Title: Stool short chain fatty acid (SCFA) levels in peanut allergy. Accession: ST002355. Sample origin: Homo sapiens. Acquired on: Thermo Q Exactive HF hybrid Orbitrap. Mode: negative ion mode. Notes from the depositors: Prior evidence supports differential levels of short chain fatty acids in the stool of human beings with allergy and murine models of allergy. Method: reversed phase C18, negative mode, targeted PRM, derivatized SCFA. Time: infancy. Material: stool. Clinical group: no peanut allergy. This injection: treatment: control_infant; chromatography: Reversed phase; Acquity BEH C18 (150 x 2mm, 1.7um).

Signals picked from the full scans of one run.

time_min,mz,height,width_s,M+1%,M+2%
9.88,154.995,6.3e3,10,-,-
9.88,389.891,5.7e3,5,-,-
9.89,189.920,6.9e3,13,-,-
9.89,456.145,6.1e3,4,-,-
9.89,339.909,6.1e3,3,-,-
9.90,174.996,1.5e4,14,-,-
9.90,244.985,7.7e3,6,-,-
9.90,203.055,6.7e3,7,-,-
9.90,356.923,9.4e3,16,-,-
9.90,253.903,6.5e3,9,-,-
9.90,236.103,6.4e3,21,-,-
9.90,458.861,5.8e3,5,-,-
9.91,273.170,7.2e3,3,-,-
9.91,333.170,7.1e3,2,-,-
9.91,393.141,5.9e3,5,-,-
9.92,385.168,1.9e4,11,29,-
9.92,381.191,1.4e4,6,-,-
9.92,325.287,1.3e4,11,-,-
9.92,181.015,9.0e3,30,-,-
9.92,431.228,8.9e3,3,-,-
9.92,292.986,8.2e3,23,-,-
9.92,335.186,7.8e3,4,-,-
9.93,379.176,1.4e4,4,-,-
9.93,379.119,1.2e4,5,-,-
9.93,215.092,9.1e3,18,-,-
9.93,273.918,8.5e3,31,-,-
9.93,385.132,1.9e4,4,-,-
9.93,279.084,6.6e3,4,-,-
9.93,398.886,6.1e3,3,-,-
9.93,283.100,6.0e3,3,-,-
9.94,434.131,2.0e4,36,-,-
9.94,290.903,6.4e3,23,-,-
9.94,162.892,5.9e3,8,-,-
9.95,325.078,1.2e4,9,-,-
9.95,153.867,6.7e3,10,-,-
9.95,265.910,6.5e3,8,-,-
9.95,399.919,6.3e3,2,-,-
9.95,257.175,8.0e3,19,-,-
9.96,174.997,1.1e4,1,-,-
9.96,421.226,8.3e3,28,-,-
9.96,180.929,8.1e3,2,-,-
9.96,282.949,7.8e3,2,-,-
9.96,384.146,7.5e3,19,-,-
9.96,187.133,6.7e3,5,-,-
9.96,286.969,6.6e3,22,-,-
9.96,382.861,6.3e3,7,-,-
9.96,215.164,6.1e3,5,-,-
9.96,239.934,5.8e3,4,-,-
9.96,209.920,5.7e3,11,-,-
9.96,313.128,6.7e3,5,-,-
9.96,253.144,5.8e3,6,-,-
9.97,336.175,1.2e4,5,-,-
9.97,268.868,7.8e3,25,-,-
9.97,287.150,5.8e3,2,-,-
9.97,179.902,6.6e3,9,-,-
9.97,182.987,6.3e3,32,-,-
9.97,430.928,6.2e3,13,-,-
9.97,219.862,6.2e3,3,-,-
9.98,331.079,1.6e4,2,-,-
9.98,310.156,6.7e3,3,-,-
9.98,316.896,5.9e3,1,-,-
9.98,160.841,5.7e3,3,-,-
9.98,375.181,2.3e4,3,32,-
9.98,397.163,1.8e4,3,29,-
9.98,319.113,1.5e4,3,-,-
9.98,170.832,8.9e3,29,-,-
9.98,223.901,7.5e3,11,-,-
9.98,185.042,6.5e3,5,-,-
9.98,187.873,6.4e3,9,-,-
9.98,392.869,6.1e3,3,-,-
9.98,297.244,2.3e4,11,-,-
9.98,325.288,1.3e4,12,-,-
9.98,345.170,1.2e4,3,-,-
9.98,274.885,7.0e3,6,-,-
9.99,383.207,9.4e3,4,-,-
9.99,190.948,1.5e4,3,-,-
9.99,169.832,9.8e3,30,-,-
9.99,307.086,8.7e3,3,-,-
9.99,365.888,6.7e3,4,-,-
9.99,154.989,6.3e3,6,-,-
10.00,423.182,1.2e4,14,-,-
10.00,370.082,1.1e4,2,-,-
10.00,353.092,9.9e3,2,-,-
10.00,305.917,8.5e3,33,-,-
10.00,425.109,8.0e3,8,-,-
10.00,159.938,6.4e3,9,-,-
10.00,273.134,6.9e3,3,-,-
10.01,386.862,8.1e3,13,-,-
10.01,367.146,6.6e3,6,-,-
10.01,187.060,6.4e3,2,-,-
10.01,180.929,6.7e3,6,-,-
10.01,263.889,6.4e3,10,-,-
10.01,320.870,5.8e3,2,-,-
10.01,162.838,5.8e3,4,-,-
10.02,360.857,8.8e3,24,-,-
10.02,229.900,7.8e3,2,-,-
10.02,383.106,6.7e3,2,-,-
10.02,310.156,6.3e3,3,-,-
10.02,342.872,6.1e3,6,-,-
10.02,449.122,9.3e3,3,-,-
10.02,322.904,6.6e3,4,-,-
10.02,314.078,6.3e3,1,-,-
10.02,411.133,6.1e3,2,-,-
10.03,373.149,9.1e3,7,-,-
10.03,394.138,5.9e3,2,-,-
10.04,190.948,2.0e4,6,-,-
10.04,285.126,9.7e3,6,-,-
10.04,461.122,7.6e3,7,-,-
10.04,371.106,6.4e3,2,-,-
10.04,196.943,8.0e3,44,-,-
10.04,382.861,6.3e3,2,-,-
10.04,369.905,6.1e3,9,-,-
10.05,174.915,1.0e4,2,-,-
10.05,387.148,8.5e3,6,-,-
10.05,409.166,6.5e3,4,-,-
10.05,358.177,6.3e3,2,-,-
10.06,257.139,1.1e4,10,-,-
10.06,430.860,7.6e3,48,-,-
10.06,181.931,6.5e3,6,-,-
10.06,316.905,5.8e3,2,-,-
10.06,294.984,8.7e3,41,-,-
10.06,367.906,5.7e3,2,-,-
10.07,273.092,7.9e3,3,-,-
10.07,316.896,7.5e3,4,-,-
10.07,385.938,6.7e3,15,-,-
10.07,309.856,6.4e3,3,-,-
10.07,215.929,1.6e4,3,-,-
10.07,256.101,9.3e3,4,-,-
10.07,286.908,8.2e3,48,-,-
10.07,344.125,6.3e3,4,-,-
10.08,246.072,1.7e4,4,-,-
10.08,217.927,1.4e4,3,-,-
10.08,342.821,1.1e4,6,-,-
10.08,384.146,7.3e3,27,-,-
10.08,314.923,6.3e3,12,-,-
10.08,292.986,7.1e3,6,-,-
10.08,425.125,6.8e3,7,-,-
10.08,169.049,5.7e3,4,-,-
10.09,339.144,1.5e4,8,-,-
10.09,338.825,1.3e4,5,-,-
10.09,341.094,8.8e3,2,-,-
10.09,180.929,8.4e3,15,-,-
10.09,385.122,8.2e3,15,-,-
10.09,173.117,7.1e3,4,-,-
10.09,288.914,7.1e3,7,-,-
10.09,389.891,6.2e3,4,-,-
10.09,211.054,2.1e4,3,-,-
10.09,491.133,7.7e3,3,-,-
10.09,293.179,6.2e3,10,-,-
10.10,371.189,1.8e4,4,-,-
10.10,463.138,1.1e4,24,-,-
10.10,396.154,1.1e4,7,-,-
10.10,490.237,9.1e3,3,-,-
10.10,393.080,8.1e3,3,-,-
10.10,313.175,6.9e3,6,-,-
10.10,322.904,6.3e3,3,-,-
10.10,214.144,5.8e3,4,-,-
10.10,297.061,1.5e4,6,-,-
10.10,269.139,1.2e4,9,-,-
10.10,462.206,1.1e4,3,-,-
10.10,365.888,7.8e3,7,-,-
10.10,218.933,7.2e3,40,-,-
10.10,277.906,6.8e3,14,-,-
10.10,278.039,6.4e3,5,-,-
10.11,245.139,6.6e3,3,-,-
10.11,369.173,6.1e3,2,-,-
10.11,424.149,6.1e3,3,-,-
10.11,174.997,1.1e4,2,-,-
10.11,369.905,9.8e3,3,-,-
10.11,159.981,7.0e3,47,-,-
10.11,425.095,6.9e3,3,-,-
10.11,320.870,6.9e3,6,-,-
10.11,186.112,6.6e3,6,-,-
10.11,426.847,6.2e3,5,-,-
10.11,154.995,6.1e3,8,-,-
10.11,207.077,6.0e3,3,-,-
10.12,199.097,8.2e3,30,-,-
10.13,174.913,1.3e4,11,-,-
10.13,441.241,1.9e4,3,-,-
10.13,463.223,9.4e3,2,-,-
10.13,320.903,9.1e3,80,-,-
10.13,290.093,7.5e3,2,-,-
10.13,382.138,6.6e3,2,-,-
10.14,356.923,8.2e3,38,-,-
10.14,309.116,8.1e3,2,-,-
10.15,309.170,1.7e4,4,-,-
10.15,393.152,1.7e4,4,-,-
10.15,215.092,7.5e3,15,-,-
10.15,421.226,6.0e3,13,-,-
10.16,297.243,1.3e4,6,-,-
10.16,415.134,1.1e4,4,-,-
10.16,178.814,6.0e3,3,-,-
10.16,185.042,6.0e3,6,-,-
10.16,347.147,1.8e4,4,-,-
10.16,301.057,1.1e4,3,-,-
10.16,239.128,7.0e3,6,-,-
10.16,227.128,6.8e3,2,-,-
10.16,315.833,6.6e3,11,-,-
10.16,181.931,5.8e3,4,-,-
10.17,425.109,7.5e3,11,-,-
